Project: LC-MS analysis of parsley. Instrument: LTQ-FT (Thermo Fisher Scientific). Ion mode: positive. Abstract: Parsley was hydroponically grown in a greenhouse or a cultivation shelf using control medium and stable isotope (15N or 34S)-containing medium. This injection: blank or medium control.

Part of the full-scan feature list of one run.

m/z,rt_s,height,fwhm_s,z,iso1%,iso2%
442.0162,5448,5.0e3,16,-,-,-
736.6892,5450,5.7e3,18,-,-,-
1105.0044,5450,5.0e3,22,-,-,-
329.2871,5452,8.0e3,95,-,-,-
428.3373,5452,4.1e3,31,-,-,-
354.3187,5455,6.4e3,505,-,-,-
328.2747,5459,6.9e3,18,-,-,-
581.5689,5459,6.4e3,18,-,-,-
480.4399,5459,5.6e3,27,-,-,-
649.9853,5459,5.2e3,18,-,-,-
480.4293,5459,4.8e3,11,-,-,-
613.8777,5459,4.6e3,20,-,-,-
1381.2268,5461,6.2e3,38,-,-,-
299.2580,5461,4.3e3,22,-,-,-
552.5195,5468,4.3e3,27,-,-,-
581.6096,5470,8.6e3,20,-,-,-
650.0326,5470,7.8e3,20,-,-,-
526.2195,5470,7.5e3,13,-,-,-
480.4618,5470,5.7e3,18,-,-,-
613.9207,5470,5.6e3,9,-,-,-
690.6528,5470,5.5e3,56,-,-,-
736.7016,5470,5.0e3,16,-,-,-
1105.0284,5470,4.2e3,13,-,-,-
329.2871,5475,7.1e3,53,-,-,-
526.2100,5477,8.1e3,31,-,-,-
613.9097,5477,6.3e3,27,-,-,-
480.4524,5477,5.8e3,20,-,-,-
581.5809,5479,8.4e3,34,-,-,-
650.0190,5479,8.0e3,22,-,-,-
526.1941,5479,7.1e3,22,-,-,-
552.5042,5479,5.4e3,42,-,-,-
480.4414,5481,5.9e3,29,-,-,-
581.6111,5488,6.9e3,7,-,-,-
328.2747,5488,6.2e3,22,-,-,-
324.2071,5488,5.7e3,80,-,-,-
546.3746,5488,5.6e3,34,-,-,-
650.0049,5490,7.1e3,11,-,-,-
736.6509,5492,5.9e3,25,-,-,-
526.1779,5492,4.4e3,11,-,-,-
526.1848,5495,8.2e3,31,-,-,-
